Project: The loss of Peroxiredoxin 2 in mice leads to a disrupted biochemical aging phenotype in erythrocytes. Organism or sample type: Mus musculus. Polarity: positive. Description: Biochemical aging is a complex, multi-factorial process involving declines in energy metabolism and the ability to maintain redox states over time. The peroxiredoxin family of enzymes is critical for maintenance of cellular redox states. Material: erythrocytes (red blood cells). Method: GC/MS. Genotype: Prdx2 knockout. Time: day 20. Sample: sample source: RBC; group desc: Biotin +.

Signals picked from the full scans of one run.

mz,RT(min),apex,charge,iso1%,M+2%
324.8,14.41,1.7e5,-,-,-
192.2,14.41,1.2e5,-,-,-
220.6,14.41,1.2e5,-,-,-
326.1,14.41,6.8e4,-,-,-
97.0,14.42,6.6e4,-,-,-
251.1,14.43,8.0e4,-,-,-
401.2,14.43,8.0e4,-,-,-
163.1,14.44,1.1e5,-,-,-
115.1,14.44,7.4e4,-,-,-
203.0,14.45,6.5e4,-,-,-
149.2,14.45,1.0e5,-,-,-
72.0,14.45,9.0e4,-,-,-
222.2,14.46,7.0e4,-,-,-
399.1,14.46,6.5e4,-,-,-
429.1,14.46,2.2e5,-,-,-
220.4,14.46,1.1e5,-,-,-
356.1,14.46,8.7e4,-,-,-
221.2,14.47,2.4e5,-,-,-
205.4,14.47,1.9e5,-,-,-
69.1,14.47,8.4e4,-,-,-
266.2,14.47,7.7e4,-,-,-
269.1,14.47,7.5e4,-,-,-
105.1,14.47,7.3e4,-,-,-
119.1,14.47,7.0e4,-,-,-
204.8,14.48,9.8e4,-,-,-
265.1,14.48,1.4e5,-,-,-
280.6,14.49,2.2e5,-,-,-
279.4,14.49,8.6e4,-,-,-
115.0,14.49,6.8e4,-,-,-
267.1,14.49,2.1e5,-,-,-
267.5,14.50,1.0e5,-,-,-
356.0,14.50,9.9e4,-,-,-
354.9,14.50,1.5e5,-,-,-
192.2,14.50,1.0e5,-,-,-
219.3,14.50,8.1e4,-,-,-
197.1,14.50,7.9e4,-,-,-
249.0,14.51,1.1e5,-,-,-
77.1,14.51,8.8e4,-,-,-
357.2,14.52,6.8e4,-,-,-
415.0,14.52,1.1e5,-,-,-
145.1,14.52,8.4e4,-,-,-
284.2,14.53,8.2e4,-,-,-
189.1,14.53,7.1e4,-,-,-
78.3,14.54,6.4e4,-,-,-
190.3,14.55,1.2e5,-,-,-
119.0,14.55,9.8e4,-,-,-
266.1,14.55,6.9e4,-,-,-
298.9,14.55,6.6e4,-,-,-
340.2,14.56,1.0e5,-,-,-
146.4,14.56,1.7e5,-,-,-
103.0,14.56,6.8e4,-,-,-
192.0,14.56,6.5e4,-,-,-
193.1,14.57,2.9e5,-,-,-
211.1,14.57,7.0e4,-,-,-
116.9,14.57,6.7e4,-,-,-
205.2,14.57,1.7e5,-,-,-
401.1,14.57,8.0e4,1,25,-
176.2,14.58,7.4e4,-,-,-
204.1,14.58,7.4e4,-,-,-
356.1,14.58,6.5e4,-,-,-
96.7,14.59,9.5e4,-,-,-
67.1,14.59,6.5e4,-,-,-
177.2,14.60,1.2e5,-,-,-
279.3,14.60,8.3e4,-,-,-
95.2,14.60,6.9e4,-,-,-
326.1,14.60,9.6e4,-,-,-
115.2,14.60,7.2e4,-,-,-
204.8,14.61,1.1e5,-,-,-
356.2,14.61,1.1e5,-,-,-
251.1,14.62,1.1e5,-,-,-
415.2,14.62,7.5e4,-,-,-
105.3,14.62,6.4e4,-,-,-
205.5,14.62,1.3e5,-,-,-
145.7,14.62,8.4e4,-,-,-
97.1,14.62,6.9e4,-,-,-
354.9,14.63,1.1e5,-,-,-
146.2,14.63,8.9e4,-,-,-
267.9,14.63,7.1e4,-,-,-
295.1,14.63,7.1e4,-,-,-
328.1,14.64,1.1e5,-,-,-
340.4,14.64,1.0e5,-,-,-
284.2,14.64,6.7e4,-,-,-
205.2,14.65,2.1e5,-,-,-
280.4,14.65,1.7e5,-,-,-
119.1,14.65,1.5e5,-,-,-
134.1,14.65,1.0e5,-,-,-
219.2,14.65,7.6e4,-,-,-
105.1,14.65,6.5e4,-,-,-
204.7,14.66,1.7e5,-,-,-
266.3,14.66,8.0e4,-,-,-
431.1,14.67,8.8e4,-,-,-
399.0,14.67,8.7e4,-,-,-
430.1,14.67,9.0e4,-,-,-
313.1,14.67,6.5e4,-,-,-
326.0,14.68,1.3e5,-,-,-
414.9,14.69,1.1e5,-,-,-
451.3,14.71,1.2e5,-,-,-
223.1,14.71,1.1e5,-,-,-
192.3,14.71,3.2e5,-,-,-
86.2,14.71,2.8e5,-,-,-
372.4,14.71,2.4e5,-,-,-
87.2,14.71,1.3e5,-,-,-
463.5,14.71,1.3e5,-,-,-
237.1,14.71,9.2e4,-,-,-
264.7,14.71,7.1e4,-,-,-
178.3,14.72,3.1e5,-,-,-
84.2,14.72,2.7e5,-,-,-
140.3,14.72,2.1e5,-,-,-
356.3,14.72,2.0e5,-,-,-
180.3,14.72,1.9e5,-,-,-
258.2,14.72,1.7e5,-,-,-
357.4,14.72,1.7e5,-,-,-
240.9,14.72,1.1e5,-,-,-
243.7,14.72,1.1e5,-,-,-
401.1,14.72,1.0e5,-,-,-
277.2,14.72,9.5e4,-,-,-
62.1,14.72,7.2e4,-,-,-
290.3,14.72,6.6e4,-,-,-
98.1,14.72,3.1e5,-,-,-
352.3,14.72,3.1e5,-,-,-
141.6,14.72,2.9e5,-,-,-
138.2,14.72,2.8e5,-,-,-
154.3,14.72,2.1e5,-,-,-
343.1,14.72,1.8e5,-,-,-
344.3,14.72,1.3e5,-,-,-
140.0,14.72,1.1e5,-,-,-
288.3,14.72,1.1e5,-,-,-
448.7,14.72,1.1e5,-,-,-
317.3,14.72,1.0e5,-,-,-
88.1,14.72,8.3e4,-,-,-
357.0,14.72,7.5e4,-,-,-
362.3,14.72,6.6e4,-,-,-
324.9,14.72,3.1e5,-,-,-
154.0,14.72,2.5e5,-,-,-
253.3,14.72,2.5e5,-,-,-
314.4,14.72,2.3e5,-,-,-
351.5,14.72,2.3e5,-,-,-
430.2,14.72,2.3e5,1,41,20
232.3,14.72,2.2e5,-,-,-
429.2,14.72,2.1e5,-,-,-
66.0,14.72,2.0e5,-,-,-
239.3,14.72,2.0e5,-,-,-
114.2,14.72,1.9e5,-,-,-
289.3,14.72,1.9e5,-,-,-
210.2,14.72,1.8e5,-,-,-
303.3,14.72,1.7e5,-,-,-
222.2,14.72,1.6e5,-,-,-
269.1,14.72,1.4e5,-,-,-
456.1,14.72,1.4e5,-,-,-
345.3,14.72,1.3e5,-,-,-
100.1,14.72,1.0e5,-,-,-
441.8,14.72,9.7e4,-,-,-
318.3,14.72,9.2e4,-,-,-
364.6,14.72,8.6e4,-,-,-
349.4,14.72,7.9e4,-,-,-
279.4,14.72,7.0e4,-,-,-
194.2,14.73,3.2e5,-,-,-
253.1,14.73,3.2e5,-,-,-
211.2,14.73,3.1e5,-,-,-
168.3,14.73,2.7e5,-,-,-
212.1,14.73,2.6e5,-,-,-
324.3,14.73,2.6e5,-,-,-
342.1,14.73,2.5e5,-,-,-
243.3,14.73,2.5e5,-,-,-
300.3,14.73,2.4e5,-,-,-
184.2,14.73,2.3e5,-,-,-
244.3,14.73,2.3e5,-,-,-
271.2,14.73,2.3e5,-,-,-
365.2,14.73,2.3e5,-,-,-
170.2,14.73,2.3e5,-,-,-
323.5,14.73,2.3e5,-,-,-
350.9,14.73,2.1e5,-,-,-
54.1,14.73,2.0e5,-,-,-
250.3,14.73,1.9e5,-,-,-
297.2,14.73,1.9e5,-,-,-
102.1,14.73,1.9e5,-,-,-
287.3,14.73,1.8e5,-,-,-
315.3,14.73,1.7e5,-,-,-
272.3,14.73,1.7e5,-,-,-
312.3,14.73,1.6e5,-,-,-
60.1,14.73,1.6e5,-,-,-
240.3,14.73,1.5e5,-,-,-
242.3,14.73,1.4e5,-,-,-
251.1,14.73,1.3e5,-,-,-
442.4,14.73,1.2e5,-,-,-
316.4,14.73,1.2e5,-,-,-
252.1,14.73,1.2e5,-,-,-
416.3,14.73,1.2e5,-,-,-
322.7,14.73,1.2e5,-,-,-
269.6,14.73,1.1e5,-,-,-
286.3,14.73,1.1e5,-,-,-
348.6,14.73,9.7e4,-,-,-
350.0,14.73,9.5e4,-,-,-
347.5,14.73,9.3e4,-,-,-
321.8,14.73,8.5e4,-,-,-
225.2,14.73,8.1e4,-,-,-
338.7,14.73,7.9e4,-,-,-
363.1,14.73,7.5e4,-,-,-
304.3,14.73,7.4e4,-,-,-
337.8,14.73,7.1e4,-,-,-
237.4,14.73,6.8e4,-,-,-
65.0,14.73,2.3e5,-,-,-
298.3,14.73,8.6e4,-,-,-
295.3,14.73,8.1e4,-,-,-
417.4,14.73,7.3e4,1,34,-
325.8,14.74,1.8e5,-,-,-
264.6,14.75,7.3e4,-,-,-
204.1,14.75,9.4e4,-,-,-
96.9,14.76,1.4e5,-,-,-
105.4,14.76,1.1e5,-,-,-
429.6,14.76,1.0e5,-,-,-
414.2,14.76,7.7e4,-,-,-
106.6,14.76,8.3e4,-,-,-
279.4,14.76,8.1e4,-,-,-
116.5,14.76,7.7e4,-,-,-
190.8,14.77,2.5e5,-,-,-
279.8,14.77,8.1e4,-,-,-
428.8,14.77,1.1e5,-,-,-
220.8,14.78,1.2e5,-,-,-
333.4,14.78,6.9e4,-,-,-
340.3,14.78,9.6e4,-,-,-
324.5,14.78,9.2e4,-,-,-
162.9,14.78,8.6e4,-,-,-
503.2,14.79,6.7e4,-,-,-
357.2,14.79,6.4e4,-,-,-
326.1,14.80,1.2e5,-,-,-
94.6,14.80,7.0e4,-,-,-
344.1,14.80,6.7e4,-,-,-
284.2,14.80,7.1e4,-,-,-
329.8,14.80,6.6e4,-,-,-
132.3,14.81,6.8e4,-,-,-
354.5,14.81,8.2e4,-,-,-
324.6,14.82,1.0e5,-,-,-
97.2,14.82,1.0e5,-,-,-
295.1,14.83,7.3e4,1,21,-
197.2,14.83,9.7e4,-,-,-
203.4,14.83,8.9e4,-,-,-
326.1,14.83,8.7e4,-,-,-
353.4,14.83,6.7e4,-,-,-
134.8,14.84,6.9e4,-,-,-
278.9,14.85,8.5e4,-,-,-
79.0,14.85,7.7e4,-,-,-
248.9,14.85,8.0e4,-,-,-
121.3,14.85,6.8e4,-,-,-
329.0,14.86,7.0e4,-,-,-
117.0,14.86,1.4e5,1,16,-
134.1,14.86,7.1e4,-,-,-
431.2,14.86,6.7e4,-,-,-
176.3,14.86,6.5e4,-,-,-
135.2,14.87,1.5e5,-,-,-
204.3,14.87,1.3e5,-,-,-
132.3,14.87,1.1e5,-,-,-
190.2,14.87,7.0e4,-,-,-
179.2,14.88,7.3e4,-,-,-
430.4,14.88,9.4e4,-,-,-
221.7,14.88,6.8e4,-,-,-
205.1,14.89,1.9e5,-,-,-
280.3,14.89,1.2e5,-,-,-
131.9,14.89,8.5e4,-,-,-
489.3,14.90,7.7e4,-,-,-
180.3,14.90,6.9e4,-,-,-
177.0,14.90,1.2e5,-,-,-
128.9,14.90,8.4e4,-,-,-
77.2,14.90,6.9e4,-,-,-
253.2,14.90,7.3e4,-,-,-
431.2,14.90,6.9e4,-,-,-
146.3,14.91,1.2e5,-,-,-
115.1,14.91,7.4e4,-,-,-
309.2,14.91,6.9e4,-,-,-
131.2,14.91,8.9e4,-,-,-
326.1,14.92,1.2e5,-,-,-
178.4,14.92,7.4e4,-,-,-
248.8,14.92,6.9e4,-,-,-
416.2,14.92,7.3e4,-,-,-
267.1,14.93,2.8e5,1,30,-
279.8,14.93,7.4e4,-,-,-
105.0,14.93,6.8e4,-,-,-
249.5,14.93,8.1e4,-,-,-
75.4,14.93,7.3e4,-,-,-
401.2,14.94,7.7e4,-,-,-
279.3,14.94,6.6e4,-,-,-
165.1,14.94,6.5e4,-,-,-
340.4,14.95,1.3e5,-,-,-
206.0,14.95,2.2e5,-,-,-
280.3,14.95,1.1e5,-,-,-
399.1,14.95,8.5e4,-,-,-
102.7,14.95,7.7e4,-,-,-
146.1,14.96,1.2e5,-,-,-
429.0,14.96,1.9e5,-,-,-
161.2,14.97,8.3e4,-,-,-
195.1,14.97,6.6e4,-,-,-
251.1,14.97,1.1e5,-,-,-
203.0,14.97,6.7e4,-,-,-
117.0,14.98,9.8e4,-,-,-
415.1,14.98,1.8e5,-,-,-
340.3,14.99,9.8e4,-,-,-
97.1,14.99,9.3e4,-,-,-
356.1,14.99,8.7e4,-,-,-
192.2,14.99,1.7e5,-,-,-
210.1,15.00,8.3e4,-,-,-
269.1,15.00,8.1e4,-,-,-
163.2,15.00,7.5e4,-,-,-
416.2,15.00,7.4e4,-,-,-
250.9,15.00,7.5e4,-,-,-
103.0,15.00,6.9e4,-,-,-
339.1,15.00,6.6e4,-,-,-
146.5,15.01,1.4e5,-,-,-
129.1,15.01,9.4e4,-,-,-
96.8,15.01,9.2e4,-,-,-
239.1,15.01,7.8e4,-,-,-
132.9,15.01,2.0e5,-,-,-
249.0,15.01,1.0e5,-,-,-
430.1,15.01,9.4e4,-,-,-
120.0,15.02,7.2e4,-,-,-
59.1,15.02,1.1e5,-,-,-
313.2,15.02,1.0e5,-,-,-
220.2,15.02,9.2e4,-,-,-
194.1,15.02,8.6e4,-,-,-
253.2,15.02,8.5e4,-,-,-
265.1,15.02,1.5e5,-,-,-
146.2,15.02,9.4e4,-,-,-
190.2,15.02,9.3e4,-,-,-
148.9,15.03,9.7e4,-,-,-
179.1,15.03,7.6e4,-,-,-
382.9,15.03,7.3e4,-,-,-
115.1,15.03,6.9e4,-,-,-
116.6,15.03,6.6e4,-,-,-
203.2,15.03,7.6e4,-,-,-
189.7,15.04,7.7e4,-,-,-
133.7,15.04,6.4e4,-,-,-
266.0,15.04,9.5e4,-,-,-
205.6,15.05,2.0e5,-,-,-
163.2,15.05,8.9e4,-,-,-
161.1,15.05,6.4e4,-,-,-
221.1,15.05,2.3e5,-,-,-
72.0,15.05,1.7e5,-,-,-
249.2,15.05,1.0e5,-,-,-
68.5,15.05,7.0e4,-,-,-
356.3,15.06,9.7e4,-,-,-
204.4,15.07,1.3e5,-,-,-
219.3,15.07,7.4e4,-,-,-
78.0,15.07,6.7e4,-,-,-
69.1,15.07,6.5e4,-,-,-
416.7,15.07,6.6e4,-,-,-
264.7,15.08,8.2e4,-,-,-
205.3,15.09,1.9e5,-,-,-
295.1,15.09,8.5e4,-,-,-
399.2,15.09,7.9e4,-,-,-
279.9,15.09,7.7e4,-,-,-
55.2,15.10,9.5e4,-,-,-
398.9,15.10,8.0e4,-,-,-
93.1,15.10,7.6e4,-,-,-
57.1,15.10,7.5e4,-,-,-
328.1,15.10,9.1e4,-,-,-
340.3,15.11,1.3e5,-,-,-
163.1,15.11,6.6e4,-,-,-
95.2,15.11,8.7e4,-,-,-
190.4,15.12,1.3e5,-,-,-
329.1,15.12,7.4e4,-,-,-
131.8,15.12,6.9e4,-,-,-
195.1,15.13,6.9e4,-,-,-
355.3,15.13,1.6e5,-,-,-
324.5,15.13,9.8e4,-,-,-
269.1,15.13,8.4e4,1,29,-
279.7,15.14,1.0e5,-,-,-
326.1,15.14,1.1e5,-,-,-
340.0,15.14,1.0e5,-,-,-
203.5,15.14,1.0e5,-,-,-
344.1,15.14,8.3e4,-,-,-
264.8,15.14,8.1e4,-,-,-
249.2,15.15,1.4e5,-,-,-
119.0,15.15,1.1e5,-,-,-
295.1,15.15,6.5e4,-,-,-
192.5,15.16,1.2e5,-,-,-
72.0,15.17,1.1e5,-,-,-
339.1,15.17,7.1e4,-,-,-
279.3,15.17,8.6e4,-,-,-
129.1,15.17,6.4e4,-,-,-
280.1,15.17,1.1e5,-,-,-
325.0,15.18,2.0e5,-,-,-
283.8,15.18,7.2e4,-,-,-
266.2,15.19,1.1e5,-,-,-
268.1,15.19,9.6e4,-,-,-
89.2,15.19,9.0e4,-,-,-
165.1,15.19,6.7e4,-,-,-
197.2,15.20,8.0e4,-,-,-
130.9,15.20,7.2e4,-,-,-
429.9,15.20,8.4e4,-,-,-
77.0,15.20,7.2e4,-,-,-
190.5,15.20,9.7e4,-,-,-
205.0,15.21,1.8e5,-,-,-
96.6,15.21,9.0e4,-,-,-
205.9,15.21,2.4e5,-,-,-
220.5,15.22,8.9e4,-,-,-
284.0,15.22,6.7e4,-,-,-
355.1,15.22,2.2e5,-,-,-
176.5,15.22,7.8e4,-,-,-
430.2,15.22,1.1e5,-,-,-
269.1,15.22,8.1e4,-,-,-
210.2,15.22,7.4e4,-,-,-
